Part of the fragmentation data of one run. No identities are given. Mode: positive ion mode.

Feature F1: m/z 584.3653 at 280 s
133.0826/1.00,581.3315/0.99,89.0551/0.76,177.1101/0.52
166.0887/0.51,232.1299/0.47,188.1016/0.41,144.0732/0.40
291.2328/0.40,407.2041/0.40

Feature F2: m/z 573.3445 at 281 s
573.3431/1.00,177.1105/0.09,133.0830/0.08,89.0554/0.06
571.3673/0.05,155.0981/0.04,221.1376/0.04,570.8574/0.03
199.1245/0.03,570.3375/0.03

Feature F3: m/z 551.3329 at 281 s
551.3301/1.00,133.0825/0.13,177.1106/0.08,89.0550/0.08
121.0607/0.05,291.2337/0.04,199.1234/0.03,548.3230/0.03
221.1402/0.03,165.0891/0.03

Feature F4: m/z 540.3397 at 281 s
133.0827/1.00,89.0547/0.88,177.1099/0.62,85.0962/0.45
210.1150/0.39,188.0996/0.38,291.2315/0.33,451.2307/0.31
144.0735/0.30,407.2051/0.28

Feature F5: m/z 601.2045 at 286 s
601.2046/1.00,381.0942/0.09,233.0778/0.05,598.3860/0.03
479.1704/0.02,518.3735/0.02,177.1091/0.02,583.4452/0.02
599.3669/0.01,382.0971/0.01

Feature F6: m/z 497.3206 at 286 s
497.3196/1.00,89.0543/0.11,133.0816/0.10,177.1111/0.04
495.3886/0.04,221.1357/0.03,494.3120/0.03,495.3219/0.03
155.0968/0.02,85.0964/0.02

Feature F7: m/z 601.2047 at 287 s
601.2043/1.00,381.0925/0.05,479.1682/0.04,233.0789/0.03
133.0830/0.03,598.3967/0.01,89.0541/0.01,583.4395/0.01
480.1683/0.01,382.1014/0.01

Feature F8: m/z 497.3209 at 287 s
497.3189/1.00,133.0825/0.11,177.1094/0.07,89.0546/0.06
495.3884/0.03,494.3119/0.03,327.2001/0.02,124.0775/0.02
221.1427/0.02,494.8201/0.02

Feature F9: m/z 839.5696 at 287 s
839.5691/1.00,835.6152/0.02,836.6177/0.01,837.5135/0.01
133.0800/0.01,279.2327/0.01

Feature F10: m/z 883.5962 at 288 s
883.5961/1.00,879.6422/0.02,880.6392/0.01,133.0848/0.01
881.6514/0.01

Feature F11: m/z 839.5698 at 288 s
839.5693/1.00,835.6204/0.02,836.6163/0.01

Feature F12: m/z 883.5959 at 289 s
883.5959/1.00,879.6389/0.01,880.6450/0.01

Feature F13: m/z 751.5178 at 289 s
751.5174/1.00,747.5630/0.01

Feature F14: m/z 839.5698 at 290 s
839.5697/1.00,835.6193/0.01,836.6167/0.01,133.0833/0.01

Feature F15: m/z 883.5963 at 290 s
883.5945/1.00,879.6487/0.01,880.6538/0.01,881.5173/0.01

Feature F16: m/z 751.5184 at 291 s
751.5178/1.00

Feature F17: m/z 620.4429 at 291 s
620.4431/1.00,540.0081/0.03

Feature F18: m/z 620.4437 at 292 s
620.4426/1.00,540.0076/0.02

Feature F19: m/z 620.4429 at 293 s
620.4423/1.00,540.0077/0.02

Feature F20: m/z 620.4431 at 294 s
620.4426/1.00,540.0051/0.03

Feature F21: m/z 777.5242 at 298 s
445.2337/1.00,355.2827/0.70,446.2375/0.21,356.2859/0.20
447.2401/0.03,357.2898/0.03,177.1083/0.02,315.0938/0.02
389.1711/0.01,775.4642/0.01

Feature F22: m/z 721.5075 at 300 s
721.5070/1.00,719.4476/0.01,718.4356/0.01,718.5544/0.01
355.2687/0.01,717.4596/0.01,718.6576/0.01,717.5635/0.01
283.2602/0.01,719.3530/0.01

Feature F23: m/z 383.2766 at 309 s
383.2767/1.00,217.2033/0.08,167.1034/0.07,230.9930/0.07
85.0965/0.07,191.1845/0.07,365.2306/0.07,299.2698/0.06
331.6739/0.06,381.3489/0.06

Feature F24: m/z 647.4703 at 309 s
647.4709/1.00,337.1031/0.25,645.4216/0.06,644.4538/0.02
338.1094/0.02,644.4022/0.02,645.9084/0.01,349.2690/0.01
627.4664/0.01,395.3699/0.01

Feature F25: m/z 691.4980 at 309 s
691.4944/1.00,689.4556/0.05,365.1331/0.03,688.4542/0.03
689.7407/0.03,264.1736/0.02,337.1040/0.02,688.5057/0.02
261.1173/0.02,366.1429/0.02

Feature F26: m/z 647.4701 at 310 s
647.4698/1.00,337.1035/0.26,645.4305/0.07,338.1076/0.04
644.4376/0.02,337.4146/0.01,639.3926/0.01,469.3710/0.01
224.0847/0.01,333.2597/0.01

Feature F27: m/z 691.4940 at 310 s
691.4944/1.00,689.4450/0.11,688.4686/0.04,337.0975/0.04
338.1077/0.03,510.4127/0.02,687.4598/0.02,545.3868/0.02
688.4156/0.02,533.3605/0.02

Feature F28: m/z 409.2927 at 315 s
409.2929/1.00,393.3588/0.03,407.2775/0.02,81.0658/0.02
371.2915/0.02,145.0973/0.02,171.1127/0.01,367.1891/0.01
142.9361/0.01,95.0807/0.01

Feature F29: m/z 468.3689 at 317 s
188.1269/1.00,468.3688/0.32,206.1362/0.26,189.1295/0.05
465.3215/0.03,87.0373/0.03,450.3581/0.02,453.3405/0.02
76.0701/0.02,102.0514/0.02

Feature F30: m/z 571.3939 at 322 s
569.4028/1.00,185.1158/0.79,115.0717/0.41,568.3664/0.25
89.0551/0.24,568.4232/0.24,143.0353/0.23,445.2825/0.22
569.3474/0.20,81.0262/0.20

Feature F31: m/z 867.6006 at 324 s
867.6012/1.00,551.3175/0.18,552.3208/0.07,863.5994/0.03
865.5911/0.02,559.2914/0.02,409.1988/0.02,864.6083/0.02
523.3608/0.02,863.5228/0.02

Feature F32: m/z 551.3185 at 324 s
551.3189/1.00,549.2990/0.07,477.2466/0.05,451.2659/0.04
549.3716/0.04,548.3760/0.03,449.2547/0.02,450.2517/0.02
452.2652/0.02,478.2456/0.02

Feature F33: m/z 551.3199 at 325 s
551.3184/1.00,549.3096/0.09,477.2499/0.05,549.3691/0.04
209.1161/0.01,495.2617/0.01,478.2497/0.01,449.2532/0.01
548.3657/0.01,166.0917/0.01

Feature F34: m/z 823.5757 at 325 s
823.5732/1.00,365.1360/0.02,821.5228/0.02,819.5289/0.02
819.6044/0.02,820.6096/0.01,820.5268/0.01,819.9775/0.01
459.2908/0.01,820.4692/0.01

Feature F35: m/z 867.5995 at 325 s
867.6019/1.00,551.3096/0.36,552.3295/0.20,863.6052/0.13
864.5851/0.13,864.0283/0.08,863.5434/0.08,865.4708/0.06
864.5214/0.06,559.2894/0.06

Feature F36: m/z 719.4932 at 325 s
719.4888/1.00,716.4619/0.40,716.9592/0.35,717.4658/0.30
337.1043/0.09,348.2545/0.06,347.2577/0.06,525.8491/0.06
356.2945/0.05,583.9167/0.05

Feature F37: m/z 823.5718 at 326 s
823.5744/1.00,821.5425/0.07,819.5747/0.06,821.4771/0.06
820.5208/0.05,820.5867/0.04,819.4996/0.04,347.2508/0.03
819.6235/0.03,436.3256/0.03

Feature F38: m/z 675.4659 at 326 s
675.4659/1.00,365.1355/0.46,337.1047/0.31,672.4346/0.17
673.4518/0.15,672.9324/0.13,673.4102/0.09,366.1357/0.09
673.4911/0.08,671.4577/0.05

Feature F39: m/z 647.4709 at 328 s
647.4702/1.00,337.1055/0.05,645.4358/0.01,338.1055/0.01
527.3962/0.01,644.4678/0.01

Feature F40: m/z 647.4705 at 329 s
647.4704/1.00,337.1044/0.35,645.4736/0.04,527.3923/0.04
645.4283/0.04,645.3967/0.03,338.1070/0.03,175.1312/0.03
133.0816/0.03,644.4812/0.02

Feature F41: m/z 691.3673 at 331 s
691.3669/1.00,571.4149/0.05,689.4912/0.03,688.5008/0.02
611.4632/0.02,133.0826/0.01,611.4209/0.01,670.4958/0.01
572.4220/0.01,366.1364/0.01

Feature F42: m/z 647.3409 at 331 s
647.3412/1.00,337.1042/0.14,645.4467/0.04,567.4448/0.03
644.4701/0.03,645.3708/0.02,108.0825/0.02,175.1325/0.02
527.3926/0.02,117.0863/0.02

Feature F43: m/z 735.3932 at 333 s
735.3923/1.00,731.5230/0.06,261.1100/0.04,733.4803/0.04
732.5347/0.04,733.5153/0.03,634.4580/0.02,337.1100/0.02
615.4417/0.02,635.4594/0.01

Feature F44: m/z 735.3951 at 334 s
735.3918/1.00,732.5220/0.05,615.4453/0.05,261.1067/0.04
731.5161/0.04,733.5397/0.04,733.4960/0.04,731.4620/0.03
733.4406/0.02,655.4926/0.02

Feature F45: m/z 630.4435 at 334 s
244.1650/1.00,186.1216/0.94,175.1319/0.91,117.0889/0.89
215.1446/0.69,157.0995/0.68,81.0278/0.48,628.4557/0.46
233.1759/0.44,273.1883/0.44

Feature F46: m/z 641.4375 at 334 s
641.4323/1.00,325.2019/0.09,337.1145/0.08,639.3768/0.08
639.4200/0.06,233.1736/0.05,638.4319/0.05,638.4819/0.05
638.5279/0.05,639.5359/0.05

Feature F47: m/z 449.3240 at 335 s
449.3246/1.00,447.3696/0.10,411.3654/0.07,447.3132/0.05
435.3245/0.04,429.3623/0.03,155.0852/0.03,178.1441/0.03
407.2949/0.03,412.3607/0.03

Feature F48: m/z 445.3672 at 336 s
445.3715/1.00,409.3488/0.84,427.3585/0.70,443.3336/0.52
410.3560/0.22,115.1071/0.18,117.0872/0.17,95.0824/0.16
329.2507/0.16,287.2022/0.15

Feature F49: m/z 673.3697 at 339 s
670.4541/1.00,670.9570/0.91,673.3682/0.62,671.4611/0.39
365.1315/0.12,407.2021/0.07,670.7528/0.05,670.5967/0.04
276.1681/0.04,337.1020/0.04

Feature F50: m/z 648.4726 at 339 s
337.1064/1.00,117.0872/0.48,175.1322/0.28,137.1049/0.22
233.1704/0.22,108.0805/0.16,166.1244/0.14,338.1083/0.14
115.0722/0.12,645.4633/0.11

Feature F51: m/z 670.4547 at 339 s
670.4550/1.00,667.4515/0.36,668.1246/0.14,667.7882/0.10
668.7924/0.06,668.4693/0.05,425.3399/0.04,117.0869/0.04
345.1566/0.03,666.7745/0.03

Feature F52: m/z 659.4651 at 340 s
186.1234/1.00,117.0862/0.54,215.1431/0.52,175.1308/0.40
657.4820/0.36,157.1004/0.34,233.1750/0.33,273.1850/0.32
389.2527/0.32,244.1663/0.31

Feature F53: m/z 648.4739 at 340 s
337.1061/1.00,117.0875/0.47,108.0833/0.34,175.1300/0.30
233.1759/0.27,137.1027/0.16,157.1194/0.15,99.0757/0.14
204.1550/0.11,291.2166/0.11

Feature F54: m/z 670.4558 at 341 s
670.4567/1.00,667.7876/0.15,668.1250/0.11,667.4487/0.11
668.4658/0.08,117.0871/0.05,401.2152/0.05,215.1458/0.04
365.1376/0.03,659.4665/0.03

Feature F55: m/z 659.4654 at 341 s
175.1312/1.00,186.1232/0.87,233.1753/0.65,215.1439/0.64
117.0888/0.49,657.4903/0.46,447.2909/0.45,81.0254/0.43
99.0773/0.39,244.1677/0.39

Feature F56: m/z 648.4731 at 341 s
337.1041/1.00,117.0869/0.52,175.1328/0.42,108.0824/0.38
233.1729/0.31,137.1036/0.27,204.1517/0.19,115.0714/0.19
166.1259/0.15,338.1072/0.12

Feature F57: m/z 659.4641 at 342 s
186.1217/1.00,117.0880/0.87,657.4861/0.65,215.1439/0.54
273.1852/0.54,244.1648/0.51,563.3770/0.48,157.1010/0.41
447.2931/0.39,175.1311/0.34

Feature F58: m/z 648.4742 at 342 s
337.1048/1.00,117.0865/0.48,233.1740/0.34,175.1301/0.30
108.0810/0.30,137.1034/0.28,166.1246/0.19,115.0725/0.16
99.0755/0.15,204.1517/0.15

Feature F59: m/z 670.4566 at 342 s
670.4550/1.00,667.7882/0.28,668.1191/0.22,667.4528/0.18
668.4677/0.07,667.5199/0.06,365.1417/0.05,668.7966/0.05
175.1315/0.04,325.2047/0.03

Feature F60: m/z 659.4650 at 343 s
657.4866/1.00,186.1221/0.91,115.0728/0.86,657.4464/0.79
267.1813/0.61,157.1006/0.59,185.1154/0.53,659.4559/0.52
447.2935/0.49,389.2483/0.48

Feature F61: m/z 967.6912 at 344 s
967.6895/1.00,233.1756/0.03,291.2189/0.03,175.1318/0.02
99.0754/0.02,204.1557/0.02,117.0871/0.02,159.1369/0.02
253.1892/0.02,115.0707/0.02

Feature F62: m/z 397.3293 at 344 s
397.3291/1.00,395.3670/0.07,188.1513/0.03,213.1554/0.03
134.9756/0.03,133.0971/0.02,381.3521/0.02,145.0979/0.02
379.3022/0.02,93.0677/0.02

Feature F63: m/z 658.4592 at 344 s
655.4326/1.00,185.1151/0.54,186.1241/0.53,215.1423/0.46
243.1573/0.44,655.9329/0.42,214.1329/0.41,273.1818/0.38
505.3386/0.36,467.8136/0.35

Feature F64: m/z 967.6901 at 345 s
967.6878/1.00,117.0886/0.05,175.1320/0.04,233.1763/0.03
262.1949/0.03,965.6467/0.02,204.1520/0.02,215.1682/0.02
159.1331/0.02,291.2100/0.02

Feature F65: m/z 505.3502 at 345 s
505.3510/1.00,503.3310/0.12,503.3716/0.10,502.3299/0.05
97.0628/0.03,407.2769/0.03,461.3272/0.03,427.3324/0.03
489.6555/0.03,85.0961/0.03

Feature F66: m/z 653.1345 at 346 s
337.1047/1.00,338.1077/0.26,117.0884/0.12,137.1027/0.11
108.0815/0.10,175.1299/0.07,195.8026/0.07,233.1728/0.06
217.1071/0.06,166.1247/0.05

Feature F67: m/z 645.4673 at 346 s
108.0829/1.00,117.0868/0.85,175.1319/0.83,233.1740/0.60
99.0765/0.37,137.1035/0.36,87.0391/0.35,115.0721/0.27
166.1252/0.26,291.2139/0.18

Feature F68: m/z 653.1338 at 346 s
337.1050/1.00,338.1106/0.18,117.0881/0.15,215.1500/0.10
175.1313/0.09,137.1046/0.09,233.1737/0.08,166.1262/0.08
195.8023/0.07,108.0841/0.06

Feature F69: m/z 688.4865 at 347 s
186.1230/1.00,244.1660/0.71,273.1883/0.63,505.3348/0.49
117.0871/0.48,215.1409/0.39,685.4870/0.39,175.1301/0.37
233.1769/0.36,389.2479/0.34

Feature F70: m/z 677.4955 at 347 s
365.1371/1.00,337.1055/0.42,175.1314/0.42,117.0873/0.32
233.1737/0.27,108.0830/0.20,204.1526/0.18,137.1030/0.17
366.1369/0.16,166.1236/0.13

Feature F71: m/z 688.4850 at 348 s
186.1231/1.00,215.1437/0.81,244.1654/0.77,117.0883/0.72
686.4494/0.72,686.9513/0.67,175.1319/0.62,157.1011/0.57
389.2551/0.57,273.1853/0.56

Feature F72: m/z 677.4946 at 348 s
365.1351/1.00,175.1311/0.58,108.0816/0.41,337.1052/0.41
117.0877/0.40,233.1740/0.37,137.1039/0.28,366.1382/0.25
166.1247/0.21,204.1513/0.20

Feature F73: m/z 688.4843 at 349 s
686.4487/1.00,186.1221/0.80,686.9503/0.71,215.1441/0.51
244.1646/0.42,117.0885/0.39,175.1310/0.29,157.1017/0.22
273.1870/0.21,233.1762/0.19

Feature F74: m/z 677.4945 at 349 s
365.1357/1.00,117.0869/0.53,175.1312/0.44,337.1042/0.42
108.0819/0.38,233.1747/0.32,366.1389/0.20,137.1043/0.20
204.1557/0.20,166.1267/0.19

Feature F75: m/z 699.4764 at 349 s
699.4763/1.00,186.1235/0.03,117.0873/0.02,697.4531/0.02
244.1655/0.02,696.9821/0.02,273.1824/0.02,108.0796/0.01
696.5109/0.01,447.3059/0.01

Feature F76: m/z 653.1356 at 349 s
337.1048/1.00,338.1075/0.16,108.0817/0.16,175.1320/0.16
117.0877/0.12,195.8033/0.10,195.1481/0.10,166.1249/0.09
233.1767/0.08,215.1471/0.08

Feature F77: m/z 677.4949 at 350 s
365.1373/1.00,337.1046/0.56,117.0867/0.43,175.1308/0.41
233.1728/0.36,137.1033/0.29,108.0821/0.29,204.1516/0.27
166.1261/0.27,115.0710/0.20

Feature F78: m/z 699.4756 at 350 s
699.4756/1.00,697.5006/0.03,697.0056/0.02,157.1012/0.02
186.1201/0.02,697.4285/0.01,233.1899/0.01,108.0804/0.01
244.1720/0.01,677.4466/0.01

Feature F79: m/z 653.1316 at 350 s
337.1055/1.00,117.0877/0.18,338.1101/0.18,166.1271/0.13
175.1301/0.12,108.0815/0.12,137.1031/0.11,233.1756/0.11
99.0761/0.09,195.8023/0.08

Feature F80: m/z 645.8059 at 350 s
117.0881/1.00,175.1310/0.89,642.9255/0.85,642.4199/0.78
643.4301/0.48,137.1053/0.43,233.1729/0.39,108.0813/0.37
115.0726/0.35,337.1048/0.33

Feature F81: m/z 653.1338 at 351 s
337.1045/1.00,338.1076/0.17,108.0810/0.16,117.0875/0.14
166.1256/0.12,157.1192/0.09,175.1317/0.09,137.1041/0.09
195.8043/0.07,233.1752/0.07

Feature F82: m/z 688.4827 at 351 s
186.1229/1.00,185.1164/0.71,214.1376/0.52,81.0256/0.51
686.4594/0.48,244.1648/0.42,563.3764/0.41,115.0724/0.40
505.3354/0.39,157.1008/0.39

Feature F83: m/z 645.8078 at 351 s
642.9236/1.00,117.0878/0.89,175.1307/0.87,233.1735/0.81
642.4218/0.79,108.0825/0.63,137.1029/0.58,337.1042/0.50
643.4344/0.48,166.1257/0.41

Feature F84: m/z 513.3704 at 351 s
115.1093/1.00,173.1534/0.93,231.1960/0.52,185.1336/0.51
117.0882/0.47,81.0269/0.45,214.1563/0.42,243.1721/0.26
429.2664/0.22,232.1927/0.19

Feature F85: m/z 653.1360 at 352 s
337.1046/1.00,175.1312/0.18,137.1035/0.17,117.0874/0.17
338.1053/0.17,108.0813/0.13,186.1208/0.11,215.1467/0.10
166.1259/0.10,233.1740/0.08

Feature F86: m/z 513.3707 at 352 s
173.1501/1.00,115.1081/0.86,81.0264/0.77,231.1922/0.42
214.1542/0.37,185.1314/0.34,174.1525/0.27,117.0863/0.19
175.1396/0.19,504.3595/0.17

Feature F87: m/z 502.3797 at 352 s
117.0877/1.00,115.1073/0.60,175.1306/0.33,499.3964/0.28
439.3489/0.20,461.3343/0.17,361.3365/0.16,101.0948/0.16
440.3665/0.16,479.3526/0.16

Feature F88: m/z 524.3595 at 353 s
524.3604/1.00,522.5979/0.50,522.3768/0.06,277.2141/0.04
522.5419/0.04,383.3145/0.04,521.3874/0.04,115.1091/0.03
214.1494/0.02,439.3457/0.02

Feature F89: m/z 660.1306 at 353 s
658.4282/1.00,175.1312/0.66,409.2704/0.43,117.0887/0.40
467.3085/0.35,313.1980/0.35,267.1796/0.34,496.3314/0.34
438.2973/0.33,447.2933/0.27

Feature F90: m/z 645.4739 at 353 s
175.1305/1.00,117.0873/0.95,108.0831/0.71,643.4735/0.63
115.0716/0.45,233.1741/0.42,137.1051/0.32,157.1195/0.26
204.1523/0.23,99.0756/0.22

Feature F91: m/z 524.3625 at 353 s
524.3597/1.00,522.5956/0.80,521.3839/0.05,173.1580/0.03
201.1301/0.03,522.3912/0.03,193.1219/0.03,295.2354/0.03
81.0295/0.02,449.3182/0.02

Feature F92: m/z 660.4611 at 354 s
658.4272/1.00,658.9268/0.95,117.0867/0.76,438.2927/0.72
267.1768/0.62,175.1332/0.58,467.3103/0.58,87.0395/0.55
233.1732/0.52,215.1448/0.51

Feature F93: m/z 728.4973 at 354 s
337.1049/1.00,728.4955/0.87,724.9667/0.29,137.1040/0.23
175.1332/0.22,117.0870/0.20,725.4706/0.19,338.1091/0.17
215.1483/0.09,99.0779/0.08

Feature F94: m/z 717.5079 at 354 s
715.5131/1.00,175.1298/0.94,117.0882/0.76,186.1271/0.57
244.1663/0.55,215.1422/0.55,447.2935/0.48,233.1728/0.41
505.3323/0.39,157.1021/0.39

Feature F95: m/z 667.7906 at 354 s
667.7891/1.00,664.5575/0.17,175.1316/0.09,365.1418/0.09
117.0878/0.08,233.1780/0.07,665.4936/0.07,665.4523/0.06
665.5553/0.06,157.1211/0.04

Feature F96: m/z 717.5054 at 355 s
186.1227/1.00,117.0876/0.82,215.1447/0.59,175.1325/0.48
389.2539/0.45,563.3764/0.41,244.1654/0.41,99.0766/0.36
621.4235/0.36,447.2909/0.36

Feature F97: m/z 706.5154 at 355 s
365.1366/1.00,175.1299/0.81,117.0877/0.73,108.0819/0.55
703.4540/0.51,137.1035/0.50,233.1750/0.50,702.9502/0.44
337.1048/0.43,291.2155/0.33

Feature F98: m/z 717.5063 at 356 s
186.1223/1.00,117.0872/0.86,157.1005/0.67,215.1438/0.67
244.1661/0.63,563.3766/0.58,273.1893/0.57,505.3337/0.56
447.2947/0.53,99.0765/0.50

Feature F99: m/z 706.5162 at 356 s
365.1357/1.00,233.1737/0.85,175.1312/0.85,117.0865/0.76
108.0822/0.71,204.1527/0.67,137.1030/0.55,702.9550/0.48
166.1262/0.47,262.1973/0.47

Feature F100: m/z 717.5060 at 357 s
186.1227/1.00,117.0869/0.73,273.1883/0.59,244.1651/0.58
175.1312/0.50,447.2923/0.44,157.1010/0.39,215.1435/0.38
389.2533/0.37,505.3354/0.35

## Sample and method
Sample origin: Homo sapiens
Instrument: maXis
Study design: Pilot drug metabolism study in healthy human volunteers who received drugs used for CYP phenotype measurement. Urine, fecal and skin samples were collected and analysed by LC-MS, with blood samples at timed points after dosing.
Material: skin
Clinical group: healthy
Data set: DrugMetabolism
